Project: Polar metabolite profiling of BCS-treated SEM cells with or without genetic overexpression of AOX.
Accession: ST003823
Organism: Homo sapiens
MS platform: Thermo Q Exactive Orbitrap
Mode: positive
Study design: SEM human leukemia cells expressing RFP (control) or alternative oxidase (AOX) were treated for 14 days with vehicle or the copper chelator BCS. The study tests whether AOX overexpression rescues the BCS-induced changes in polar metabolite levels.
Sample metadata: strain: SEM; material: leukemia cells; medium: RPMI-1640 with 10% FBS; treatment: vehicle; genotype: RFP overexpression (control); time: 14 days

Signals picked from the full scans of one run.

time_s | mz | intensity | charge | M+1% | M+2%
365 | 112.075 | 5.0e4 | - | - | -
365 | 168.069 | 4.9e4 | - | - | -
365 | 255.074 | 4.7e4 | - | - | -
365 | 343.294 | 4.6e4 | - | - | -
365 | 353.165 | 3.5e4 | - | - | -
367 | 136.062 | 5.3e5 | - | - | -
367 | 139.114 | 1.8e5 | - | - | -
367 | 157.170 | 1.4e5 | - | - | -
367 | 139.112 | 1.2e5 | - | - | -
367 | 377.249 | 9.8e4 | - | - | -
367 | 118.093 | 8.0e4 | - | - | -
367 | 342.058 | 7.8e4 | - | - | -
367 | 228.232 | 7.5e4 | - | - | -
367 | 120.093 | 7.3e4 | - | - | -
367 | 330.007 | 6.8e4 | - | - | -
367 | 281.139 | 5.3e4 | - | - | -
367 | 139.127 | 5.1e4 | - | - | -
367 | 87.044 | 5.0e4 | - | - | -
367 | 186.149 | 4.9e4 | - | - | -
367 | 396.965 | 4.8e4 | - | - | -
367 | 388.252 | 4.0e4 | - | - | -
368 | 88.112 | 5.9e5 | - | - | -
368 | 296.130 | 3.0e5 | - | - | -
368 | 155.054 | 2.0e5 | - | - | -
368 | 290.268 | 9.0e4 | - | - | -
368 | 200.128 | 8.1e4 | - | - | -
368 | 198.185 | 6.8e4 | - | - | -
368 | 180.145 | 6.8e4 | - | - | -
368 | 96.044 | 6.3e4 | - | - | -
368 | 115.075 | 6.1e4 | - | - | -
368 | 123.117 | 5.7e4 | - | - | -
368 | 180.102 | 5.7e4 | - | - | -
368 | 276.195 | 5.3e4 | - | - | -
368 | 113.071 | 5.3e4 | - | - | -
368 | 164.091 | 5.2e4 | - | - | -
368 | 258.169 | 4.8e4 | - | - | -
368 | 515.411 | 4.6e4 | - | - | -
368 | 461.205 | 3.5e4 | - | - | -
370 | 233.076 | 5.9e5 | - | - | -
370 | 367.003 | 2.9e5 | - | - | -
370 | 294.081 | 1.7e5 | - | - | -
370 | 516.036 | 1.6e5 | - | - | -
370 | 90.066 | 1.3e5 | - | - | -
370 | 312.114 | 7.9e4 | - | - | -
370 | 338.088 | 7.8e4 | - | - | -
370 | 285.093 | 7.5e4 | - | - | -
370 | 201.087 | 6.9e4 | - | - | -
370 | 344.226 | 5.7e4 | - | - | -
370 | 132.109 | 5.7e4 | - | - | -
370 | 277.200 | 5.6e4 | - | - | -
370 | 438.376 | 5.2e4 | - | - | -
370 | 215.066 | 5.2e4 | - | - | -
370 | 582.023 | 5.0e4 | - | - | -
370 | 328.108 | 4.8e4 | - | - | -
370 | 137.096 | 4.8e4 | - | - | -
370 | 157.086 | 4.5e4 | - | - | -
370 | 295.056 | 4.2e4 | - | - | -
370 | 139.988 | 3.9e4 | - | - | -
370 | 270.279 | 3.9e4 | - | - | -
371 | 139.075 | 9.1e4 | - | - | -
371 | 198.112 | 6.1e4 | - | - | -
371 | 261.242 | 5.0e4 | - | - | -
371 | 230.139 | 4.7e4 | - | - | -
371 | 612.176 | 4.5e4 | - | - | -
371 | 179.064 | 4.4e4 | - | - | -
373 | 72.044 | 1.7e5 | - | - | -
373 | 83.085 | 7.5e4 | - | - | -
373 | 177.112 | 5.2e4 | - | - | -
373 | 115.123 | 4.8e4 | - | - | -
373 | 211.133 | 4.8e4 | - | - | -
373 | 115.050 | 4.7e4 | - | - | -
373 | 254.107 | 4.5e4 | - | - | -
374 | 90.055 | 2.7e5 | - | - | -
374 | 216.086 | 5.7e4 | - | - | -
374 | 203.081 | 5.1e4 | - | - | -
374 | 145.985 | 4.5e4 | - | - | -
374 | 99.055 | 4.3e4 | - | - | -
374 | 95.060 | 4.1e4 | - | - | -
376 | 138.076 | 3.4e5 | - | - | -
376 | 156.064 | 1.3e5 | - | - | -
376 | 239.086 | 9.5e4 | - | - | -
376 | 820.910 | 5.8e4 | - | - | -
376 | 102.051 | 5.8e4 | - | - | -
376 | 245.193 | 5.7e4 | - | - | -
376 | 759.213 | 5.0e4 | - | - | -
376 | 128.107 | 4.2e4 | - | - | -
376 | 101.071 | 4.0e4 | - | - | -
377 | 219.174 | 4.5e4 | - | - | -
377 | 272.185 | 4.0e4 | - | - | -
377 | 538.163 | 3.5e4 | - | - | -
378 | 84.044 | 2.5e5 | - | - | -
378 | 160.017 | 8.8e4 | - | - | -
378 | 360.116 | 6.0e4 | - | - | -
378 | 158.081 | 6.0e4 | - | - | -
378 | 151.057 | 5.8e4 | - | - | -
378 | 202.144 | 5.1e4 | - | - | -
378 | 482.403 | 4.8e4 | - | - | -
378 | 202.107 | 4.7e4 | - | - | -
378 | 267.195 | 4.7e4 | - | - | -
378 | 283.174 | 4.4e4 | - | - | -
